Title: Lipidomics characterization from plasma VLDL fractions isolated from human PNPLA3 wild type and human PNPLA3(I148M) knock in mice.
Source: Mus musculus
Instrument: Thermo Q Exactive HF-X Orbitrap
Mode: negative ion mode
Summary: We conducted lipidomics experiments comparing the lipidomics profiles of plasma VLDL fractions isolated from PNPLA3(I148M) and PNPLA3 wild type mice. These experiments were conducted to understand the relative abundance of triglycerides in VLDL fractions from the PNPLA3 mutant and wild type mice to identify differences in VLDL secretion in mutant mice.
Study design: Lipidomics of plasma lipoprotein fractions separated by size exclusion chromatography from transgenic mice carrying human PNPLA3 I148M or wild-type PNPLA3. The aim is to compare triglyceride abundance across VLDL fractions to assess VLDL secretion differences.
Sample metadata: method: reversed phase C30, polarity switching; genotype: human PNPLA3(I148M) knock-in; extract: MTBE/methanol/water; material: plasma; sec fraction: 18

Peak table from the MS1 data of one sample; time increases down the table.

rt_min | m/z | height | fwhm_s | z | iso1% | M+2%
21.04 | 604.851 | 8.1e4 | 14 | - | - | -
21.04 | 228.905 | 6.5e4 | 12 | - | - | -
21.05 | 348.870 | 1.4e5 | 7 | - | - | -
21.05 | 229.937 | 9.4e4 | 12 | - | - | -
21.05 | 586.904 | 9.2e4 | 14 | - | - | -
21.05 | 324.977 | 7.2e4 | 12 | - | - | -
21.05 | 264.095 | 6.4e4 | 7 | - | - | -
21.07 | 248.830 | 9.7e4 | 8 | - | - | -
21.07 | 606.849 | 9.1e4 | 18 | - | - | -
21.07 | 574.885 | 8.6e4 | 10 | - | - | -
21.08 | 620.864 | 1.0e5 | 15 | - | - | -
21.08 | 249.023 | 1.0e5 | 4 | - | - | -
21.08 | 260.916 | 8.6e4 | 7 | - | - | -
21.08 | 372.127 | 8.5e4 | 16 | - | - | -
21.08 | 719.587 | 7.2e4 | 8 | - | - | -
21.08 | 229.108 | 6.3e4 | 16 | - | - | -
21.11 | 679.662 | 8.8e4 | 16 | - | - | -
21.11 | 266.911 | 8.5e4 | 32 | - | - | -
21.11 | 203.020 | 6.5e4 | 24 | - | - | -
21.11 | 387.164 | 5.4e4 | 8 | - | - | -
21.12 | 506.872 | 9.0e4 | 68 | - | - | -
21.12 | 315.142 | 6.6e4 | 8 | - | - | -
21.14 | 579.573 | 1.8e5 | 18 | - | - | -
21.14 | 492.856 | 1.2e5 | 37 | - | - | -
21.14 | 854.961 | 9.6e4 | 10 | - | - | -
21.14 | 365.135 | 9.6e4 | 30 | - | - | -
21.14 | 489.930 | 9.5e4 | 12 | - | - | -
21.14 | 315.082 | 9.5e4 | 10 | - | - | -
21.14 | 227.115 | 6.1e4 | 10 | - | - | -
21.15 | 248.949 | 1.9e5 | 17 | - | - | -
21.15 | 458.895 | 1.3e5 | 94 | - | - | -
21.15 | 507.877 | 8.1e4 | 9 | - | - | -
21.17 | 342.053 | 1.2e5 | 22 | - | - | -
21.17 | 212.988 | 1.2e5 | 13 | - | - | -
21.17 | 280.931 | 1.0e5 | 10 | - | - | -
21.17 | 358.086 | 9.8e4 | 53 | - | - | -
21.18 | 204.970 | 1.4e5 | 12 | - | - | -
21.18 | 253.089 | 1.1e5 | 38 | - | - | -
21.18 | 246.121 | 9.3e4 | 19 | - | - | -
21.18 | 480.960 | 8.0e4 | 7 | - | - | -
21.18 | 594.592 | 7.5e4 | 19 | - | - | -
21.18 | 598.549 | 6.1e4 | 9 | - | - | -
21.18 | 581.533 | 5.9e4 | 10 | - | - | -
21.20 | 344.091 | 1.2e5 | 23 | - | - | -
21.20 | 584.841 | 8.3e4 | 24 | - | - | -
21.21 | 413.091 | 2.0e5 | 19 | - | - | -
21.21 | 521.914 | 1.8e5 | 15 | - | - | -
21.21 | 482.958 | 1.6e5 | 49 | - | - | -
21.21 | 508.894 | 1.1e5 | 19 | - | - | -
21.21 | 400.109 | 9.5e4 | 15 | - | - | -
21.21 | 514.894 | 9.3e4 | 17 | - | - | -
21.21 | 439.889 | 8.3e4 | 32 | - | - | -
21.21 | 376.904 | 8.2e4 | 6 | - | - | -
21.21 | 508.869 | 7.6e4 | 16 | - | - | -
21.21 | 286.116 | 7.6e4 | 17 | - | - | -
21.23 | 236.106 | 1.4e5 | 20 | - | - | -
21.23 | 371.902 | 1.3e5 | 25 | - | - | -
21.23 | 321.944 | 1.2e5 | 8 | - | - | -
21.23 | 262.124 | 1.1e5 | 57 | - | - | -
21.23 | 779.750 | 1.1e5 | 10 | - | - | -
21.23 | 548.883 | 9.1e4 | 10 | - | - | -
21.23 | 274.977 | 8.5e4 | 10 | - | - | -
21.23 | 401.926 | 8.2e4 | 10 | - | - | -
21.23 | 255.110 | 7.4e4 | 4 | - | - | -
21.23 | 357.227 | 6.4e4 | 14 | - | - | -
21.24 | 772.958 | 2.0e5 | 23 | - | - | -
21.24 | 224.929 | 1.6e5 | 17 | - | - | -
21.24 | 333.938 | 1.4e5 | 13 | - | - | -
21.24 | 331.113 | 1.2e5 | 34 | - | - | -
21.24 | 535.936 | 1.1e5 | 8 | - | - | -
21.24 | 530.934 | 1.1e5 | 6 | - | - | -
21.24 | 286.027 | 1.1e5 | 10 | - | - | -
21.24 | 486.423 | 1.0e5 | 15 | - | - | -
21.24 | 239.129 | 9.5e4 | 14 | - | - | -
21.24 | 504.878 | 9.5e4 | 18 | - | - | -
21.24 | 536.885 | 9.5e4 | 11 | - | - | -
21.24 | 262.075 | 8.5e4 | 7 | - | - | -
21.24 | 470.914 | 8.3e4 | 8 | - | - | -
21.24 | 398.887 | 8.1e4 | 6 | - | - | -
21.24 | 557.917 | 7.5e4 | 7 | - | - | -
21.24 | 213.099 | 7.5e4 | 13 | - | - | -
21.24 | 375.152 | 7.3e4 | 8 | - | - | -
21.24 | 582.882 | 7.3e4 | 6 | - | - | -
21.24 | 469.914 | 6.9e4 | 7 | - | - | -
21.25 | 385.939 | 1.8e5 | 15 | - | - | -
21.25 | 656.886 | 1.7e5 | 17 | - | - | -
21.25 | 510.883 | 1.5e5 | 7 | - | - | -
21.25 | 285.967 | 1.5e5 | 15 | - | - | -
21.25 | 300.082 | 1.4e5 | 17 | - | - | -
21.25 | 399.960 | 1.4e5 | 21 | - | - | -
21.25 | 279.010 | 1.2e5 | 6 | - | - | -
21.25 | 421.943 | 1.2e5 | 10 | - | - | -
21.25 | 346.997 | 1.2e5 | 13 | - | - | -
21.25 | 494.853 | 1.1e5 | 16 | - | - | -
21.25 | 343.926 | 9.4e4 | 6 | - | - | -
21.25 | 435.894 | 9.4e4 | 5 | - | - | -
21.25 | 375.164 | 8.8e4 | 24 | - | - | -
21.25 | 386.130 | 8.8e4 | 22 | - | - | -
21.25 | 332.923 | 8.6e4 | 6 | - | - | -
21.25 | 308.916 | 8.5e4 | 9 | - | - | -
21.25 | 427.107 | 8.1e4 | 6 | - | - | -
21.25 | 534.867 | 7.9e4 | 13 | - | - | -
21.25 | 336.942 | 7.9e4 | 7 | - | - | -
21.25 | 715.614 | 7.4e4 | 7 | - | - | -
21.25 | 357.137 | 6.9e4 | 8 | - | - | -
21.25 | 606.950 | 5.6e4 | 6 | - | - | -
21.27 | 514.922 | 1.5e5 | 60 | - | - | -
21.27 | 472.936 | 1.4e5 | 24 | - | - | -
21.27 | 367.907 | 1.4e5 | 27 | - | - | -
21.27 | 225.897 | 1.3e5 | 10 | - | - | -
21.27 | 428.102 | 1.3e5 | 15 | - | - | -
21.27 | 542.855 | 1.2e5 | 22 | - | - | -
21.27 | 264.934 | 1.2e5 | 41 | - | - | -
21.27 | 522.911 | 1.2e5 | 18 | - | - | -
21.27 | 400.910 | 9.2e4 | 18 | - | - | -
21.27 | 362.941 | 8.9e4 | 24 | - | - | -
21.27 | 429.135 | 8.1e4 | 13 | - | - | -
21.27 | 399.150 | 7.8e4 | 10 | - | - | -
21.27 | 407.146 | 6.8e4 | 11 | - | - | -
21.27 | 472.913 | 6.8e4 | 15 | - | - | -
21.28 | 540.858 | 2.0e5 | 15 | - | - | -
21.28 | 467.948 | 1.8e5 | 12 | - | - | -
21.28 | 329.158 | 1.3e5 | 76 | - | - | -
21.28 | 490.859 | 1.1e5 | 22 | - | - | -
21.28 | 244.107 | 9.3e4 | 17 | - | - | -
21.28 | 208.049 | 6.6e4 | 17 | - | - | -
21.30 | 221.154 | 1.2e5 | 11 | - | - | -
21.30 | 724.690 | 1.1e5 | 18 | - | - | -
21.30 | 653.609 | 8.9e4 | 17 | - | - | -
21.30 | 496.483 | 8.8e4 | 13 | - | - | -
21.30 | 250.160 | 8.4e4 | 22 | - | - | -
21.30 | 570.517 | 8.2e4 | 8 | - | - | -
21.30 | 460.891 | 7.9e4 | 12 | - | - | -
21.30 | 385.135 | 7.3e4 | 15 | - | - | -
21.30 | 301.527 | 7.1e4 | 17 | - | - | -
21.31 | 456.898 | 1.1e5 | 23 | - | - | -
21.31 | 466.945 | 9.3e4 | 46 | - | - | -
21.31 | 247.795 | 8.5e4 | 12 | - | - | -
21.33 | 219.098 | 1.0e5 | 14 | - | - | -
21.33 | 208.072 | 7.2e4 | 9 | - | - | -
21.33 | 227.093 | 4.9e4 | 9 | - | - | -
21.36 | 269.140 | 9.3e4 | 4 | - | - | -
21.36 | 245.989 | 7.5e4 | 12 | - | - | -
21.36 | 229.108 | 6.9e4 | 9 | - | - | -
21.37 | 224.926 | 1.5e5 | 13 | - | - | -
21.37 | 572.888 | 9.9e4 | 41 | - | - | -
21.37 | 372.127 | 8.5e4 | 18 | - | - | -
21.37 | 453.136 | 5.8e4 | 4 | - | - | -
21.39 | 618.867 | 8.8e4 | 16 | - | - | -
21.39 | 737.583 | 6.6e4 | 5 | - | - | -
21.40 | 248.937 | 1.1e5 | 9 | - | - | -
21.40 | 536.929 | 1.1e5 | 17 | - | - | -
21.40 | 635.636 | 1.0e5 | 28 | - | - | -
21.40 | 779.749 | 6.1e4 | 5 | - | - | -
21.42 | 317.966 | 1.0e5 | 44 | - | - | -
21.42 | 315.103 | 8.6e4 | 8 | - | - | -
21.42 | 249.214 | 7.8e4 | 6 | - | - | -
21.42 | 652.634 | 7.4e4 | 8 | - | - | -
21.42 | 608.846 | 7.1e4 | 7 | - | - | -
21.42 | 568.892 | 6.1e4 | 9 | - | - | -
21.43 | 243.060 | 1.2e5 | 17 | - | - | -
21.43 | 719.588 | 9.7e4 | 22 | - | - | -
21.43 | 620.864 | 9.4e4 | 12 | - | - | -
21.43 | 304.127 | 7.0e4 | 10 | - | - | -
21.44 | 227.028 | 1.3e5 | 15 | - | - | -
21.44 | 798.608 | 8.8e4 | 17 | - | - | -
21.44 | 534.931 | 8.0e4 | 8 | - | - | -
21.44 | 485.162 | 7.8e4 | 10 | - | - | -
21.46 | 838.949 | 1.0e5 | 16 | - | - | -
21.46 | 307.109 | 7.8e4 | 8 | - | - | -
21.46 | 369.067 | 4.9e4 | 4 | - | - | -
21.47 | 793.630 | 1.0e5 | 20 | - | - | -
21.47 | 249.150 | 8.1e4 | 11 | - | - | -
21.47 | 341.158 | 8.1e4 | 10 | - | - | -
21.47 | 763.606 | 7.4e4 | 19 | - | - | -
21.47 | 570.517 | 7.0e4 | 9 | - | - | -
21.47 | 237.088 | 5.4e4 | 5 | - | - | -
21.49 | 327.092 | 6.5e4 | 5 | - | - | -
21.50 | 586.903 | 1.4e5 | 19 | - | - | -
21.50 | 231.049 | 1.2e5 | 11 | - | - | -
21.50 | 385.134 | 7.6e4 | 10 | - | - | -
21.50 | 262.990 | 7.1e4 | 11 | - | - | -
21.52 | 570.890 | 1.2e5 | 18 | - | - | -
21.52 | 202.918 | 9.7e4 | 35 | - | - | -
21.52 | 371.169 | 9.4e4 | 93 | - | - | -
21.53 | 426.985 | 9.8e4 | 75 | - | - | -
21.53 | 752.722 | 8.1e4 | 5 | - | - | -
21.55 | 622.862 | 1.4e5 | 9 | - | - | -
21.55 | 228.905 | 5.1e4 | 6 | - | - | -
21.56 | 606.849 | 1.1e5 | 19 | - | - | -
21.56 | 208.072 | 7.9e4 | 7 | - | - | -
21.56 | 399.150 | 7.2e4 | 7 | - | - | -
21.56 | 453.137 | 5.9e4 | 8 | - | - | -
21.58 | 257.126 | 1.1e5 | 34 | - | - | -
21.58 | 260.916 | 9.8e4 | 18 | - | - | -
21.58 | 219.098 | 8.8e4 | 13 | - | - | -
21.59 | 525.471 | 9.2e4 | 12 | - | - | -
21.59 | 301.527 | 9.1e4 | 11 | - | - | -
21.61 | 262.075 | 1.9e5 | 8 | - | - | -
21.61 | 348.870 | 1.3e5 | 18 | - | - | -
21.61 | 508.894 | 1.0e5 | 24 | - | - | -
21.61 | 393.130 | 7.9e4 | 10 | - | - | -
21.62 | 294.179 | 1.3e5 | 24 | - | - | -
21.62 | 588.835 | 9.4e4 | 15 | - | - | -
21.62 | 286.027 | 8.4e4 | 16 | - | - | -
21.62 | 390.871 | 7.0e4 | 10 | - | - | -
21.64 | 396.892 | 1.3e5 | 12 | - | - | -
21.64 | 584.840 | 9.1e4 | 3 | - | - | -
21.64 | 490.859 | 8.9e4 | 13 | - | - | -
21.64 | 737.583 | 8.7e4 | 28 | - | - | -
21.64 | 585.534 | 7.0e4 | 6 | - | - | -
21.65 | 484.955 | 1.7e5 | 10 | - | - | -
21.65 | 248.729 | 1.6e5 | 11 | - | - | -
21.65 | 249.214 | 1.2e5 | 11 | - | - | -
21.65 | 248.829 | 1.2e5 | 114 | - | - | -
21.65 | 514.455 | 1.1e5 | 34 | - | - | -
21.65 | 258.122 | 7.0e4 | 6 | - | - | -
21.65 | 269.140 | 6.7e4 | 10 | - | - | -
21.66 | 521.914 | 1.7e5 | 9 | - | - | -
21.66 | 492.856 | 1.1e5 | 16 | - | - | -
21.66 | 578.869 | 1.0e5 | 11 | - | - | -
21.66 | 285.968 | 9.4e4 | 8 | - | - | -
21.66 | 267.010 | 8.2e4 | 11 | - | - | -
21.66 | 702.588 | 8.1e4 | 16 | - | - | -
21.66 | 312.919 | 7.6e4 | 4 | - | - | -
21.66 | 548.883 | 6.5e4 | 9 | - | - | -
21.68 | 580.576 | 5.1e4 | 3 | - | - | -
21.69 | 852.965 | 1.8e5 | 18 | - | - | -
21.69 | 510.882 | 9.7e4 | 28 | - | - | -
21.69 | 212.988 | 8.5e4 | 27 | - | - | -
21.69 | 333.939 | 8.2e4 | 18 | - | - | -
21.69 | 534.867 | 6.8e4 | 10 | - | - | -
21.69 | 401.925 | 6.5e4 | 10 | - | - | -
21.71 | 341.108 | 9.7e4 | 7 | - | - | -
21.71 | 304.127 | 9.1e4 | 9 | - | - | -
21.71 | 315.103 | 8.0e4 | 21 | - | - | -
21.71 | 427.156 | 5.3e4 | 3 | - | - | -
21.72 | 224.928 | 1.6e5 | 16 | - | - | -
21.72 | 241.095 | 1.2e5 | 6 | - | - | -
21.72 | 522.911 | 9.5e4 | 12 | - | - | -
21.72 | 460.892 | 8.4e4 | 13 | - | - | -
21.72 | 241.144 | 6.7e4 | 10 | - | - | -
21.72 | 356.981 | 6.1e4 | 9 | - | - | -
21.74 | 221.154 | 1.1e5 | 26 | - | - | -
21.74 | 542.855 | 1.0e5 | 20 | - | - | -
21.74 | 486.952 | 9.6e4 | 25 | - | - | -
21.74 | 315.082 | 9.1e4 | 13 | - | - | -
21.74 | 567.536 | 8.2e4 | 9 | - | - | -
21.74 | 385.135 | 7.8e4 | 9 | - | - | -
21.74 | 808.784 | 6.2e4 | 7 | - | - | -
21.75 | 763.604 | 8.4e4 | 12 | - | - | -
21.75 | 208.049 | 7.8e4 | 5 | - | - | -
21.75 | 557.504 | 7.2e4 | 13 | - | - | -
21.75 | 264.096 | 6.2e4 | 7 | - | - | -
21.77 | 586.838 | 1.9e5 | 5 | - | - | -
21.77 | 556.871 | 1.4e5 | 25 | - | - | -
21.77 | 651.631 | 1.2e5 | 90 | - | - | -
21.77 | 471.943 | 1.1e5 | 8 | - | - | -
21.77 | 584.841 | 1.0e5 | 7 | - | - | -
21.77 | 604.851 | 9.3e4 | 13 | - | - | -
21.77 | 331.113 | 8.9e4 | 6 | - | - | -
21.77 | 446.907 | 8.6e4 | 10 | - | - | -
21.77 | 644.962 | 7.6e4 | 7 | - | - | -
21.77 | 239.129 | 7.5e4 | 10 | - | - | -
21.77 | 480.960 | 6.8e4 | 10 | - | - | -
21.77 | 324.977 | 6.2e4 | 6 | - | - | -
21.78 | 793.630 | 1.1e5 | 18 | - | - | -
21.78 | 346.997 | 9.3e4 | 24 | - | - | -
21.78 | 317.966 | 9.2e4 | 22 | - | - | -
21.78 | 584.906 | 9.0e4 | 20 | - | - | -
21.78 | 365.135 | 8.4e4 | 9 | - | - | -
21.78 | 253.089 | 7.5e4 | 10 | - | - | -
21.78 | 346.872 | 7.4e4 | 5 | - | - | -
21.78 | 568.891 | 7.2e4 | 11 | - | - | -
21.78 | 399.150 | 7.2e4 | 6 | - | - | -
21.78 | 453.136 | 6.6e4 | 11 | - | - | -
21.80 | 713.621 | 1.0e5 | 22 | - | - | -
21.80 | 301.077 | 7.3e4 | 5 | - | - | -
21.80 | 505.904 | 7.1e4 | 9 | - | - | -
21.80 | 807.782 | 7.0e4 | 7 | - | - | -
21.80 | 574.885 | 6.5e4 | 7 | - | - | -
21.80 | 514.894 | 6.3e4 | 9 | - | - | -
21.80 | 299.148 | 6.0e4 | 7 | - | - | -
21.81 | 594.592 | 1.0e5 | 8 | - | - | -
21.81 | 486.423 | 9.5e4 | 17 | - | - | -
21.81 | 439.889 | 8.4e4 | 18 | - | - | -
21.83 | 314.109 | 1.2e5 | 31 | - | - | -
21.84 | 225.897 | 7.6e4 | 14 | - | - | -
21.84 | 327.093 | 7.2e4 | 8 | - | - | -
21.86 | 719.588 | 1.0e5 | 9 | - | - | -
21.86 | 308.916 | 5.9e4 | 9 | - | - | -
21.89 | 243.117 | 8.9e4 | 10 | - | - | -
21.89 | 622.623 | 7.9e4 | 30 | - | - | -
21.89 | 293.103 | 7.7e4 | 8 | - | - | -
21.89 | 404.094 | 5.3e4 | 9 | - | - | -
21.90 | 618.867 | 7.7e4 | 11 | - | - | -
21.90 | 375.164 | 7.1e4 | 12 | - | - | -
21.90 | 334.998 | 6.7e4 | 6 | - | - | -
21.92 | 542.486 | 1.1e5 | 63 | - | - | -
21.92 | 362.876 | 8.7e4 | 42 | - | - | -
21.92 | 622.862 | 8.0e4 | 11 | - | - | -
21.92 | 840.948 | 7.9e4 | 12 | - | - | -
21.93 | 346.872 | 1.3e5 | 15 | - | - | -
21.93 | 623.600 | 1.0e5 | 29 | - | - | -
21.93 | 303.132 | 9.6e4 | 22 | - | - | -
21.93 | 707.694 | 9.4e4 | 16 | - | - | -
21.93 | 570.517 | 8.7e4 | 22 | - | - | -
21.93 | 317.082 | 8.4e4 | 21 | - | - | -
21.96 | 586.903 | 1.1e5 | 38 | - | - | -
21.96 | 358.086 | 1.1e5 | 42 | - | - | -
21.96 | 514.454 | 9.0e4 | 24 | - | - | -
21.96 | 606.849 | 9.0e4 | 34 | - | - | -
21.96 | 613.567 | 8.3e4 | 9 | - | - | -
21.96 | 544.967 | 8.0e4 | 43 | - | - | -
21.98 | 466.945 | 1.1e5 | 51 | - | - | -
21.98 | 539.505 | 1.1e5 | 26 | - | - | -
21.98 | 249.117 | 1.0e5 | 45 | - | - | -
21.98 | 542.855 | 7.5e4 | 15 | - | - | -
21.98 | 567.537 | 6.9e4 | 5 | - | - | -
21.99 | 292.090 | 1.5e5 | 33 | - | - | -
21.99 | 752.721 | 1.0e5 | 11 | - | - | -
21.99 | 247.794 | 8.4e4 | 49 | - | - | -
21.99 | 572.823 | 6.4e4 | 9 | - | - | -
21.99 | 383.353 | 6.2e4 | 10 | - | - | -
22.01 | 250.160 | 9.3e4 | 45 | - | - | -
22.01 | 361.148 | 7.5e4 | 6 | - | - | -
22.02 | 237.088 | 7.8e4 | 22 | - | - | -
22.04 | 262.989 | 1.1e5 | 47 | - | - | -
22.04 | 243.060 | 1.0e5 | 26 | - | - | -
22.04 | 244.107 | 9.0e4 | 33 | - | - | -
22.04 | 737.580 | 9.0e4 | 12 | - | - | -
22.04 | 525.471 | 8.9e4 | 7 | - | - | -
22.04 | 371.169 | 8.5e4 | 12 | - | - | -
22.04 | 510.498 | 8.1e4 | 17 | - | - | -
22.05 | 386.130 | 1.2e5 | 56 | - | - | -
22.05 | 568.891 | 7.1e4 | 18 | - | - | -
22.07 | 282.087 | 7.9e4 | 6 | - | - | -
22.07 | 510.882 | 7.0e4 | 19 | - | - | -
22.07 | 536.930 | 5.9e4 | 6 | - | - | -
22.08 | 852.965 | 1.1e5 | 14 | - | - | -
22.08 | 248.827 | 1.1e5 | 24 | - | - | -
22.08 | 269.140 | 1.0e5 | 19 | - | - | -
22.08 | 440.420 | 1.0e5 | 8 | - | - | -
22.08 | 219.098 | 8.8e4 | 15 | - | - | -
22.08 | 508.894 | 8.6e4 | 5 | - | - | -
22.10 | 514.922 | 1.0e5 | 10 | - | - | -
22.10 | 276.104 | 9.6e4 | 17 | - | - | -
22.10 | 588.835 | 9.4e4 | 12 | - | - | -
22.10 | 249.014 | 7.5e4 | 8 | - | - | -
22.10 | 387.115 | 7.0e4 | 8 | - | - | -
22.10 | 506.872 | 6.8e4 | 8 | - | - | -
22.11 | 454.435 | 8.7e4 | 21 | - | - | -
22.11 | 457.167 | 6.5e4 | 9 | - | - | -
22.13 | 375.164 | 8.4e4 | 6 | - | - | -
22.13 | 286.116 | 8.1e4 | 8 | - | - | -
22.13 | 470.913 | 6.0e4 | 6 | - | - | -
22.14 | 262.075 | 8.0e4 | 13 | - | - | -
22.16 | 763.606 | 9.5e4 | 18 | - | - | -
22.16 | 331.113 | 8.8e4 | 10 | - | - | -
22.16 | 486.952 | 7.5e4 | 4 | - | - | -
22.17 | 248.730 | 1.2e5 | 22 | - | - | -
22.17 | 315.082 | 9.4e4 | 21 | - | - | -
22.17 | 584.907 | 6.4e4 | 6 | - | - | -
22.19 | 249.150 | 1.1e5 | 5 | - | - | -
22.19 | 342.053 | 1.0e5 | 18 | - | - | -
22.19 | 249.214 | 9.5e4 | 11 | - | - | -
22.20 | 385.135 | 8.2e4 | 6 | - | - | -
22.20 | 578.870 | 6.3e4 | 15 | - | - | -
22.22 | 243.060 | 1.1e5 | 4 | - | - | -
22.22 | 231.049 | 7.9e4 | 15 | - | - | -
22.22 | 490.859 | 6.7e4 | 19 | - | - | -
22.22 | 503.907 | 6.5e4 | 7 | - | - | -
22.22 | 480.960 | 5.2e4 | 6 | - | - | -
22.23 | 572.888 | 1.1e5 | 19 | - | - | -
22.23 | 713.620 | 9.2e4 | 6 | - | - | -
22.23 | 323.036 | 8.8e4 | 10 | - | - | -
22.23 | 735.724 | 7.4e4 | 8 | - | - | -
22.23 | 208.049 | 7.0e4 | 9 | - | - | -
22.25 | 246.121 | 9.9e4 | 8 | - | - | -
22.25 | 691.698 | 9.0e4 | 4 | - | - | -
22.26 | 663.667 | 1.2e5 | 46 | - | - | -
22.26 | 248.829 | 1.2e5 | 10 | - | - | -
22.26 | 780.752 | 1.1e5 | 11 | - | - | -
22.26 | 317.966 | 8.9e4 | 32 | - | - | -
22.26 | 229.937 | 8.7e4 | 6 | - | - | -
22.26 | 202.918 | 8.5e4 | 11 | - | - | -
22.26 | 400.109 | 8.3e4 | 5 | - | - | -
22.26 | 460.892 | 7.7e4 | 13 | - | - | -
22.28 | 492.856 | 9.7e4 | 18 | - | - | -
22.28 | 375.164 | 8.8e4 | 7 | - | - | -
22.28 | 269.140 | 7.2e4 | 12 | - | - | -
22.28 | 744.600 | 7.1e4 | 9 | - | - | -
22.29 | 544.967 | 9.1e4 | 16 | - | - | -
22.31 | 213.099 | 1.1e5 | 51 | - | - | -
22.31 | 838.949 | 1.0e5 | 33 | - | - | -
22.31 | 715.613 | 8.0e4 | 12 | - | - | -
22.31 | 255.110 | 7.9e4 | 5 | - | - | -
22.31 | 294.953 | 7.8e4 | 11 | - | - | -
22.32 | 276.104 | 1.0e5 | 5 | - | - | -
22.32 | 525.471 | 8.7e4 | 11 | - | - | -
